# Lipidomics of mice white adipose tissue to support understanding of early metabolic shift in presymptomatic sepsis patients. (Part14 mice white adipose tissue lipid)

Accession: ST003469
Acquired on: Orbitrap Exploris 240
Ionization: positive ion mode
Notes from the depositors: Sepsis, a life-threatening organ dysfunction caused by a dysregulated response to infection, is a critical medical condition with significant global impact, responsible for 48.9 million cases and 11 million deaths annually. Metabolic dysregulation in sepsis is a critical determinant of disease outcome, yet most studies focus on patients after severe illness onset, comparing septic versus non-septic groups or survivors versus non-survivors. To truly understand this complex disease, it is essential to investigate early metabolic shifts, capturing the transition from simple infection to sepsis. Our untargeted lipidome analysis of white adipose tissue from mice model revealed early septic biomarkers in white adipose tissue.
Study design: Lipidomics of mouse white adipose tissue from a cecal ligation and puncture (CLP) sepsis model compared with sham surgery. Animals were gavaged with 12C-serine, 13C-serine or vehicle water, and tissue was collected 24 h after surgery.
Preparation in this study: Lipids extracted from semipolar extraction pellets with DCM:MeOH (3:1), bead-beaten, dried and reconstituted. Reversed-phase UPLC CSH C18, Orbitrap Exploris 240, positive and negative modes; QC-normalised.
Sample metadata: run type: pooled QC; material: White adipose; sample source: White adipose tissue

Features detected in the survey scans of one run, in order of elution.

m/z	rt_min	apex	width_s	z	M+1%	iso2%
1193.258	14.50	8.9e5	19	-	-	-
1482.239	14.50	7.3e5	10	1	60	-
1041.246	14.51	4.1e6	3	1	85	57
1040.245	14.51	3.5e6	4	-	-	-
1352.430	14.51	8.1e5	6	1	66	-
1431.346	14.51	7.5e5	5	-	-	-
1350.430	14.51	7.1e5	5	-	-	-
798.660	14.51	7.0e5	4	1	49	-
1429.348	14.51	6.9e5	4	-	-	-
1235.364	14.52	2.6e6	3	1	94	83
1312.302	14.52	7.4e5	21	-	-	-
1100.298	14.52	6.6e5	5	1	79	81
1234.363	14.53	2.1e6	3	-	-	-
1265.392	14.53	1.3e6	3	-	-	-
592.676	14.54	3.9e6	4	1	48	15
1294.284	14.54	1.2e6	11	1	111	110
656.583	14.54	1.2e6	3	1	46	-
1369.281	14.54	9.7e5	4	1	104	80
963.324	14.56	2.6e6	4	1	81	43
962.322	14.56	2.5e6	3	-	-	-
1362.310	14.56	8.0e5	3	1	79	-
1253.230	14.56	6.1e5	12	-	-	-
846.277	14.57	1.3e6	4	-	-	-
845.278	14.57	1.2e6	4	-	-	-
687.553	14.57	1.1e6	5	-	-	-
1311.302	14.57	1.0e6	19	-	-	-
738.660	14.57	6.5e5	5	-	-	-
682.598	14.58	4.2e6	4	1	34	-
1327.322	14.58	3.1e6	16	1	56	29
844.277	14.58	1.4e6	4	-	-	-
703.215	14.58	6.8e5	27	-	-	-
1403.247	14.58	6.8e5	12	-	-	-
227.451	14.58	6.7e5	5	-	-	-
1216.403	14.59	6.8e6	4	1	112	108
1230.410	14.59	5.8e6	4	1	111	89
203.086	14.59	2.8e6	4	-	-	-
1229.400	14.59	1.9e6	4	-	-	-
299.062	14.59	1.8e6	4	-	-	-
1111.287	14.59	1.7e6	3	1	96	99
355.070	14.59	1.6e6	5	-	-	-
359.028	14.59	1.6e6	5	1	39	-
1215.386	14.59	1.6e6	3	-	-	-
1430.377	14.59	1.4e6	3	-	-	-
268.978	14.59	1.1e6	3	-	-	-
285.010	14.59	9.3e5	4	-	-	-
680.655	14.59	8.9e5	3	-	-	-
297.098	14.59	7.9e5	3	-	-	-
297.349	14.59	7.1e5	3	-	-	-
297.598	14.59	6.7e5	4	-	-	-
1246.343	14.59	6.6e5	5	-	-	-
708.614	14.60	3.6e6	5	1	47	14
713.569	14.60	1.3e6	5	-	-	-
1173.351	14.60	1.2e6	3	1	84	77
764.676	14.60	9.0e5	4	1	67	-
803.696	14.60	8.1e5	4	-	-	-
694.671	14.60	6.5e5	3	-	-	-
760.645	14.61	4.5e6	4	1	65	20
1356.322	14.61	4.1e6	7	1	124	-
765.601	14.61	2.7e6	4	1	53	-
1354.333	14.61	2.1e6	4	1	107	-
781.575	14.61	2.0e6	3	1	55	-
816.708	14.61	1.4e6	5	1	71	-
1260.377	14.62	3.4e6	4	1	117	-
1130.330	14.62	2.0e6	3	1	107	88
734.630	14.62	1.4e6	5	1	51	-
833.279	14.62	1.3e6	4	1	83	-
1040.246	14.62	1.2e6	5	-	-	-
1234.328	14.62	9.6e5	5	1	102	-
1248.340	14.62	9.4e5	7	1	87	107
802.692	14.62	8.7e5	8	-	-	-
1237.325	14.62	7.1e5	5	-	-	-
736.638	14.62	6.8e5	3	-	-	-
986.758	14.62	6.5e5	6	-	-	-
1382.417	14.63	1.1e6	6	1	75	52
807.590	14.63	8.4e5	3	1	49	-
1043.245	14.63	6.8e5	4	-	-	-
786.661	14.64	3.2e6	5	1	53	24
1086.344	14.64	1.7e6	3	1	55	-
791.617	14.64	1.6e6	3	1	47	-
1084.344	14.64	1.3e6	3	1	99	-
658.611	14.64	1.1e6	3	1	44	-
842.723	14.64	8.5e5	3	-	-	-
1380.420	14.64	7.2e5	7	1	106	-
776.676	14.64	6.6e5	3	1	76	-
1056.276	14.65	4.2e6	4	1	98	95
636.629	14.65	1.7e6	4	1	54	-
666.639	14.65	7.0e5	5	-	-	-
648.629	14.65	6.6e5	4	-	-	-
1443.218	14.66	4.1e6	3	1	120	92
1409.363	14.66	2.5e6	4	1	69	50
1407.362	14.66	1.7e6	4	1	99	-
688.622	14.66	5.8e5	4	-	-	-
1191.268	14.66	5.8e5	6	1	96	-
1470.430	14.67	6.0e6	5	1	136	-
1484.439	14.67	4.6e6	5	1	129	-
1443.166	14.67	4.4e6	4	1	125	83
1443.641	14.67	3.4e6	4	1	115	-
1463.327	14.67	3.1e6	4	1	142	-
1442.166	14.67	2.9e6	4	-	-	-
1446.637	14.67	2.4e6	4	-	-	-
1443.098	14.67	1.7e6	4	1	109	-
299.062	14.67	1.6e6	4	-	-	-
1483.422	14.67	1.3e6	4	-	-	-
1431.373	14.67	1.2e6	8	1	64	-
1446.093	14.67	1.0e6	3	-	-	-
1427.371	14.67	1.0e6	3	1	127	-
445.120	14.67	9.6e5	4	1	33	-
268.979	14.67	8.4e5	4	-	-	-
1331.455	14.67	7.4e5	4	1	81	65
361.108	14.67	6.5e5	4	2	60	-
361.224	14.67	6.4e5	3	-	-	-
360.859	14.67	5.9e5	5	-	-	-
360.975	14.67	5.7e5	3	-	-	-
846.695	14.69	1.8e6	5	1	52	17
1469.422	14.69	1.0e6	5	-	-	-
238.099	14.69	8.8e5	19	-	-	-
1423.274	14.69	6.8e5	13	-	-	-
1342.277	14.69	6.3e5	14	-	-	-
1418.277	14.70	6.3e6	36	1	81	54
1416.278	14.71	4.1e6	36	-	-	-
1412.376	14.71	1.6e6	14	1	130	-
872.710	14.72	3.8e6	5	1	62	17
1220.344	14.72	8.5e5	15	-	-	-
1251.330	14.72	6.8e5	5	1	75	42
1474.338	14.73	2.6e6	33	-	-	-
996.309	14.73	1.7e6	4	1	100	87
1200.411	14.73	1.7e6	3	1	107	107
1173.378	14.73	7.2e5	3	1	74	-
1186.387	14.73	5.8e5	3	1	92	-
1358.312	14.74	4.8e6	21	1	71	55
966.263	14.74	3.7e6	3	1	83	86
1417.278	14.75	5.4e6	36	-	-	-
722.629	14.75	1.8e6	4	1	46	-
1422.273	14.75	1.3e6	31	-	-	-
1064.427	14.75	1.0e6	3	1	104	89
727.584	14.75	8.9e5	4	1	45	-
778.691	14.75	6.2e5	4	-	-	-
663.533	14.76	3.2e6	4	1	48	17
1272.128	14.76	2.4e6	3	1	81	39
846.293	14.76	1.5e6	3	1	65	70
607.566	14.76	1.4e6	5	1	45	-
1476.341	14.76	1.4e6	28	1	62	33
684.650	14.76	8.6e5	3	1	53	-
1425.446	14.76	6.6e5	6	-	-	-
670.634	14.76	6.3e5	3	-	-	-
715.546	14.76	6.0e5	3	1	46	-
1308.382	14.77	1.3e6	3	1	116	-
748.645	14.77	8.8e5	7	1	52	-
341.305	14.77	7.2e5	4	-	-	-
1043.244	14.77	6.1e5	6	1	67	-
1427.447	14.77	5.7e5	5	-	-	-
1458.232	14.79	7.4e6	11	1	143	-
1465.229	14.79	1.3e6	11	-	-	-
1211.291	14.82	2.7e6	6	1	53	-
998.290	14.82	6.6e5	3	-	-	-
1424.246	14.83	2.2e6	4	1	110	-
1466.228	14.83	8.0e5	9	-	-	-
1329.318	14.83	7.5e5	5	-	-	-
1312.303	14.83	6.3e5	4	-	-	-
1368.183	14.84	4.2e6	4	1	124	-
1290.420	14.84	4.1e6	3	1	119	-
1304.430	14.84	3.3e6	3	1	117	-
1327.320	14.84	3.1e6	6	-	-	-
203.086	14.84	2.0e6	3	-	-	-
1263.198	14.84	1.8e6	3	1	117	81
1249.236	14.84	1.6e6	4	1	113	-
1159.183	14.84	1.5e6	4	1	104	-
1187.306	14.84	1.3e6	3	1	61	-
1303.417	14.84	1.2e6	3	-	-	-
359.028	14.84	1.0e6	5	-	-	-
805.631	14.84	9.4e5	4	1	45	-
1310.304	14.84	9.2e5	5	-	-	-
1248.362	14.84	9.1e5	3	-	-	-
1264.641	14.84	8.5e5	3	-	-	-
1289.405	14.84	8.3e5	4	-	-	-
769.570	14.84	8.2e5	4	-	-	-
821.604	14.84	7.2e5	3	-	-	-
1177.213	14.84	6.1e5	5	1	92	44
800.676	14.85	2.2e6	3	1	64	22
754.649	14.85	1.4e6	3	1	46	-
355.070	14.85	1.1e6	5	1	29	-
997.309	14.85	9.7e5	3	-	-	-
1185.309	14.85	9.6e5	3	1	96	-
299.062	14.85	9.5e5	6	-	-	-
1428.350	14.85	8.8e5	5	1	128	-
996.308	14.85	7.9e5	5	-	-	-
268.978	14.85	6.2e5	5	-	-	-
774.660	14.85	6.1e5	4	-	-	-
906.261	14.85	5.9e5	5	1	91	-
1462.231	14.86	7.8e6	11	1	68	35
998.294	14.86	9.4e5	12	-	-	-
1352.251	14.86	6.5e5	7	1	121	-
1334.394	14.87	1.9e6	4	1	116	-
1204.347	14.87	8.1e5	3	1	112	-
916.751	14.87	7.9e5	5	2	120	-
918.250	14.87	7.0e5	5	2	90	-
1278.332	14.88	5.2e6	4	1	119	-
1036.341	14.88	1.7e6	4	1	76	74
650.645	14.89	2.0e6	5	1	50	-
672.627	14.89	1.2e6	4	1	44	-
723.734	14.89	6.1e5	4	1	48	-
632.634	14.90	7.4e5	3	-	-	-
964.338	14.91	7.4e6	3	1	87	79
1158.362	14.91	7.3e5	3	1	102	107
918.299	14.91	6.6e5	3	-	-	-
919.298	14.91	6.4e5	3	1	91	50
711.590	14.92	1.2e6	6	1	40	-
1364.279	14.94	4.4e6	5	1	132	-
758.670	14.94	2.6e6	7	1	52	13
744.654	14.94	2.0e6	6	1	61	16
706.635	14.94	1.5e6	5	1	48	-
732.617	14.94	1.3e6	5	1	46	13
1361.310	14.94	1.0e6	14	-	-	-
800.716	14.94	6.4e5	8	1	59	-
997.310	14.95	5.9e5	4	-	-	-
1146.326	14.96	3.8e6	5	1	102	110
1202.391	14.96	6.5e5	4	1	99	-
1212.293	14.96	6.3e5	4	1	28	-
1398.266	14.97	4.9e6	16	1	135	-
1457.328	14.97	1.9e6	15	-	-	-
1338.302	14.97	8.5e5	5	1	131	-
1459.328	14.97	7.0e5	20	1	60	-
710.629	14.97	6.2e5	4	1	52	-
1396.362	14.97	5.9e5	4	1	87	-
1454.329	14.98	1.4e6	18	-	-	-
1274.429	14.98	1.1e6	3	-	-	-
1275.430	14.99	1.4e6	3	1	110	78
736.644	14.99	6.7e5	5	1	46	-
1382.401	15.00	8.4e5	3	1	117	-
953.764	15.04	2.1e6	3	2	117	-
1138.443	15.04	1.4e6	3	1	103	97
953.263	15.04	8.7e5	4	-	-	-
1455.330	15.05	2.1e6	15	1	114	-
1040.282	15.05	1.9e6	4	1	96	106
1458.331	15.05	1.2e6	15	-	-	-
203.086	15.06	7.1e5	5	-	-	-
809.604	15.06	6.8e5	5	1	62	39
788.676	15.07	3.1e6	4	1	63	16
1365.441	15.07	2.8e6	4	1	91	75
1378.448	15.07	2.1e6	4	1	106	-
1364.435	15.07	1.9e6	4	-	-	-
1296.353	15.07	1.4e6	13	1	105	107
1337.625	15.07	1.3e6	4	1	106	76
1337.201	15.07	1.2e6	4	1	102	72
1337.578	15.07	9.6e5	3	1	94	-
1338.240	15.07	9.2e5	3	-	-	-
793.631	15.07	8.9e5	5	1	53	37
1336.199	15.07	8.1e5	3	-	-	-
299.062	15.07	7.7e5	5	-	-	-
355.070	15.07	7.0e5	5	-	-	-
844.743	15.07	6.4e5	4	1	68	-
359.028	15.07	6.3e5	4	-	-	-
812.655	15.08	2.9e6	4	1	49	14
804.738	15.08	9.5e5	3	2	114	-
1336.624	15.08	9.1e5	3	-	-	-
1377.444	15.08	7.1e5	4	-	-	-
817.611	15.09	9.9e5	5	1	43	-
1395.368	15.09	8.2e5	12	1	124	80
920.312	15.09	7.0e5	3	1	86	86
1341.301	15.10	2.0e6	15	1	64	39
1353.347	15.11	4.1e6	3	1	113	93
1352.345	15.11	3.0e6	4	-	-	-
1408.414	15.11	1.0e6	3	1	121	-
1278.364	15.11	6.0e5	3	1	105	-
1248.250	15.13	3.6e6	7	1	120	-
1110.360	15.17	1.3e6	4	1	108	105
1489.320	15.17	9.9e5	35	-	-	-
1491.316	15.17	8.7e5	31	-	-	-
990.774	15.19	2.7e6	4	2	129	-
750.661	15.19	1.6e6	4	1	53	15
744.654	15.19	1.5e6	9	1	46	20
755.616	15.19	8.4e5	4	1	45	-
806.723	15.19	5.9e5	4	1	52	-
771.590	15.19	5.7e5	3	1	54	-
1038.357	15.20	4.3e6	3	1	98	89
990.274	15.20	1.2e6	4	-	-	-
1467.007	15.21	2.0e6	5	1	84	46
1348.448	15.21	8.6e5	4	1	131	-
841.747	15.26	3.8e6	3	2	118	-
841.246	15.26	2.2e6	3	-	-	-
1356.309	15.26	1.0e6	8	-	-	-
1439.459	15.28	2.0e6	3	1	108	83
1452.465	15.28	1.7e6	4	1	126	-
1438.457	15.28	1.4e6	4	-	-	-
1490.318	15.28	1.1e6	41	-	-	-
1411.202	15.28	1.0e6	4	1	106	79
1433.359	15.28	7.3e5	5	1	53	52
1410.202	15.28	6.9e5	3	-	-	-
1411.615	15.28	6.2e5	3	1	81	-
1451.458	15.28	6.0e5	4	-	-	-
1410.661	15.28	6.0e5	4	1	134	-
1188.282	15.28	5.8e5	7	-	-	-
1189.284	15.29	7.8e5	6	1	91	70
1488.319	15.29	7.1e5	22	-	-	-
1492.314	15.29	6.0e5	26	-	-	-
866.723	15.29	5.9e5	5	1	56	-
1212.465	15.30	1.4e6	3	1	103	110
708.651	15.30	9.5e5	4	1	50	-
1115.298	15.31	1.2e6	3	1	101	58
1114.298	15.31	1.1e6	3	-	-	-
713.606	15.31	8.9e5	4	1	54	-
1426.369	15.33	1.6e6	4	1	134	-
1027.283	15.35	1.3e6	4	2	196	-
892.739	15.35	9.6e5	4	1	70	27
734.666	15.35	5.7e5	7	1	55	-
878.256	15.41	6.9e6	3	2	161	-
1128.316	15.41	6.4e6	3	1	113	-
1366.403	15.41	4.3e6	4	1	135	-
1186.378	15.41	1.5e6	3	1	61	44
1184.378	15.41	1.1e6	3	1	108	-
790.691	15.41	6.9e5	5	1	57	18
1112.375	15.45	2.5e6	3	1	103	105
1469.022	15.45	9.5e5	5	1	89	43
816.707	15.46	1.6e6	5	1	51	21
821.663	15.46	8.3e5	5	1	50	11
1064.792	15.49	2.4e6	4	2	142	-
1064.292	15.49	1.1e6	4	-	-	-
1287.484	15.52	1.3e6	3	1	94	62
1286.484	15.52	1.0e6	4	-	-	-
842.723	15.53	1.9e6	6	1	59	21
847.678	15.53	9.0e5	5	1	66	20
898.785	15.53	5.8e5	5	1	59	17
1188.314	15.54	5.9e5	3	1	108	-
863.653	15.54	5.9e5	5	1	78	25
868.739	15.57	5.6e6	4	1	67	21
873.695	15.57	2.5e6	5	1	64	18
889.669	15.57	1.7e6	5	1	54	24
924.801	15.57	8.3e5	6	1	67	28
910.788	15.57	8.2e5	5	1	63	-
1440.422	15.61	2.3e6	3	1	137	-
899.710	15.62	5.3e6	4	1	61	21
915.684	15.62	3.6e6	4	1	62	25
950.817	15.62	2.5e6	3	1	60	24
936.802	15.62	1.9e6	4	1	67	23
922.786	15.62	1.4e6	4	1	64	-
1101.802	15.63	2.1e6	4	2	159	-
1101.302	15.63	8.8e5	4	-	-	-
1202.334	15.64	4.5e6	3	1	112	-
1258.397	15.64	9.2e5	3	1	115	-
1187.395	15.67	1.4e6	4	1	104	75
1186.394	15.67	1.2e6	4	-	-	-
736.681	15.71	6.4e5	4	1	49	-
1304.440	15.73	6.9e6	3	1	120	-
1360.502	15.73	9.5e5	3	1	130	-
792.707	15.74	1.3e6	5	1	48	17
797.663	15.74	5.8e5	5	1	51	-
1138.811	15.75	1.6e6	4	2	148	-
1138.312	15.75	6.6e5	4	-	-	-
818.723	15.77	3.5e6	5	1	58	19
823.679	15.77	1.6e6	5	1	57	15
839.655	15.77	8.9e5	5	1	55	22
860.770	15.77	7.3e5	5	1	62	-
1146.326	15.78	1.8e6	3	1	107	105
1072.307	15.78	1.7e6	3	-	-	-
1295.365	15.78	1.6e6	3	1	109	76
1220.346	15.78	1.6e6	3	1	117	-
1074.307	15.78	1.6e6	3	1	64	36
920.770	15.78	1.2e6	5	1	74	-
1294.364	15.78	1.2e6	3	-	-	-
874.784	15.78	1.2e6	5	1	62	26
1368.383	15.78	8.6e5	3	1	129	-
1001.288	15.78	6.0e5	3	1	58	-
1442.402	15.78	5.8e5	3	1	136	-
849.694	15.80	4.5e6	6	1	56	18
865.669	15.80	2.6e6	6	1	60	23
886.787	15.80	1.9e6	5	1	61	22
900.800	15.82	2.9e6	6	1	58	19
926.816	15.83	6.6e6	7	1	65	21
891.684	15.83	5.8e6	5	1	62	25
912.802	15.83	5.2e6	7	1	60	22
1277.354	15.84	4.4e6	3	1	101	82
1276.353	15.84	3.3e6	3	-	-	-
1332.417	15.84	7.1e5	3	1	126	-
202.078	15.87	1.9e6	6	-	-	-
1261.413	15.87	1.0e6	3	1	94	72
1260.412	15.87	7.6e5	3	-	-	-
1175.820	15.88	1.4e6	3	2	140	-
742.675	15.90	2.3e6	9	1	52	15
683.601	15.90	1.3e6	9	1	51	15
756.690	15.91	6.2e6	6	1	51	16
1378.458	15.91	4.4e6	3	1	129	-
728.659	15.91	1.9e6	9	1	51	16
1435.521	15.91	1.1e6	3	1	114	88
920.770	15.91	8.8e5	5	-	-	-
1434.522	15.91	7.5e5	4	-	-	-
705.583	15.92	4.4e6	10	-	-	-
721.552	15.92	1.1e6	9	1	44	11
946.786	15.92	7.4e5	4	1	57	-
707.588	15.92	6.6e5	10	1	28	-
923.787	15.93	9.4e5	7	-	-	-
832.738	15.93	7.6e5	5	1	56	20
927.741	15.95	6.2e5	4	1	58	-
862.770	15.96	1.2e6	3	2	117	-
862.269	15.97	6.8e5	3	-	-	-
706.586	15.98	2.1e6	10	-	-	-
858.755	15.98	1.6e6	5	1	61	21
863.710	15.98	7.5e5	5	1	60	18
884.770	16.00	1.4e6	4	1	57	-
889.726	16.00	6.4e5	4	1	60	-
1351.373	16.04	3.1e6	4	1	107	82
